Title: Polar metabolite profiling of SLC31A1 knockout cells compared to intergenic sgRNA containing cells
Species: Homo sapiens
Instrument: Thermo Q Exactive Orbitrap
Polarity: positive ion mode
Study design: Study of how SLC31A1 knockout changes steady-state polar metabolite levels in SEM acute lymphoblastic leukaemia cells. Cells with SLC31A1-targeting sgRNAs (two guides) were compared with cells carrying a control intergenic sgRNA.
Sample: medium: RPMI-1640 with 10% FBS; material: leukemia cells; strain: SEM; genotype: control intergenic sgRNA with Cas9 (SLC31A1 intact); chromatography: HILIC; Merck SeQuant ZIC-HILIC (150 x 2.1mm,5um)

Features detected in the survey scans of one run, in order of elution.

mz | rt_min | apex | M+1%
400.243 | 8.23 | 2.3e5 | -
218.102 | 8.25 | 7.8e5 | -
413.110 | 8.25 | 5.6e5 | -
247.129 | 8.25 | 3.6e5 | -
75.026 | 8.25 | 3.4e5 | -
320.133 | 8.25 | 2.6e5 | -
74.096 | 8.25 | 2.5e5 | -
99.055 | 8.25 | 2.4e5 | -
235.100 | 8.27 | 1.6e6 | -
208.072 | 8.27 | 7.7e5 | -
375.083 | 8.27 | 4.7e5 | -
142.134 | 8.27 | 4.3e5 | -
113.071 | 8.27 | 3.5e5 | -
178.123 | 8.27 | 3.1e5 | -
271.092 | 8.28 | 1.6e6 | -
186.053 | 8.28 | 1.5e6 | -
373.123 | 8.28 | 1.3e6 | 21
127.039 | 8.28 | 7.9e5 | -
181.058 | 8.28 | 7.2e5 | -
343.113 | 8.28 | 6.0e5 | -
250.071 | 8.28 | 5.0e5 | -
297.108 | 8.28 | 4.9e5 | -
292.121 | 8.28 | 4.2e5 | -
178.061 | 8.28 | 3.9e5 | -
327.008 | 8.28 | 3.6e5 | -
257.084 | 8.28 | 3.5e5 | -
241.022 | 8.28 | 3.4e5 | -
377.099 | 8.28 | 3.4e5 | -
272.112 | 8.28 | 3.1e5 | -
175.080 | 8.28 | 2.7e5 | -
303.118 | 8.30 | 1.6e6 | -
221.065 | 8.30 | 1.6e6 | -
127.050 | 8.30 | 9.8e5 | -
347.088 | 8.30 | 8.6e5 | -
168.042 | 8.30 | 8.3e5 | -
236.150 | 8.30 | 6.5e5 | -
138.032 | 8.30 | 5.8e5 | -
213.051 | 8.30 | 5.6e5 | -
216.075 | 8.30 | 5.0e5 | -
197.092 | 8.30 | 3.0e5 | -
243.047 | 8.32 | 2.2e6 | -
326.087 | 8.32 | 1.0e6 | -
170.129 | 8.32 | 9.2e5 | -
81.045 | 8.32 | 5.6e5 | -
108.031 | 8.32 | 3.9e5 | -
247.100 | 8.32 | 3.6e5 | -
158.154 | 8.32 | 3.1e5 | -
185.047 | 8.34 | 1.6e6 | -
167.037 | 8.34 | 9.9e5 | -
203.141 | 8.34 | 9.0e5 | -
151.050 | 8.34 | 6.9e5 | -
184.988 | 8.34 | 6.7e5 | -
137.029 | 8.34 | 6.2e5 | -
209.092 | 8.34 | 5.0e5 | -
95.024 | 8.34 | 3.8e5 | -
346.124 | 8.34 | 2.7e5 | -
191.082 | 8.34 | 2.4e5 | -
203.058 | 8.36 | 2.0e6 | -
180.087 | 8.36 | 6.8e5 | -
169.049 | 8.36 | 6.2e5 | -
85.028 | 8.36 | 5.8e5 | -
178.050 | 8.36 | 5.2e5 | -
150.055 | 8.36 | 3.8e5 | -
206.074 | 8.36 | 3.7e5 | -
118.050 | 8.36 | 3.6e5 | -
196.060 | 8.38 | 2.1e6 | 15
189.037 | 8.38 | 8.4e5 | -
175.071 | 8.38 | 7.6e5 | -
348.128 | 8.38 | 6.7e5 | -
342.048 | 8.38 | 5.1e5 | -
299.123 | 8.38 | 4.3e5 | -
306.014 | 8.38 | 4.2e5 | -
355.113 | 8.38 | 3.7e5 | -
323.144 | 8.38 | 3.1e5 | -
279.090 | 8.38 | 3.1e5 | -
337.124 | 8.38 | 3.0e5 | -
187.126 | 8.38 | 2.9e5 | -
344.097 | 8.40 | 8.7e5 | -
284.076 | 8.40 | 8.7e5 | -
173.021 | 8.40 | 6.7e5 | -
330.081 | 8.40 | 6.3e5 | -
269.039 | 8.40 | 5.7e5 | -
348.092 | 8.40 | 5.7e5 | -
207.097 | 8.40 | 4.6e5 | -
96.044 | 8.40 | 4.2e5 | -
274.111 | 8.40 | 3.7e5 | -
295.050 | 8.40 | 3.6e5 | -
104.034 | 8.40 | 3.4e5 | -
354.081 | 8.40 | 3.1e5 | -
413.126 | 8.40 | 3.1e5 | -
106.086 | 8.42 | 1.4e6 | -
308.097 | 8.42 | 1.3e6 | -
128.034 | 8.42 | 1.3e6 | -
362.108 | 8.42 | 1.2e6 | -
164.055 | 8.42 | 9.7e5 | -
332.064 | 8.42 | 8.6e5 | -
398.071 | 8.42 | 7.9e5 | -
305.097 | 8.42 | 7.1e5 | -
193.082 | 8.42 | 7.0e5 | -
72.044 | 8.42 | 6.8e5 | -
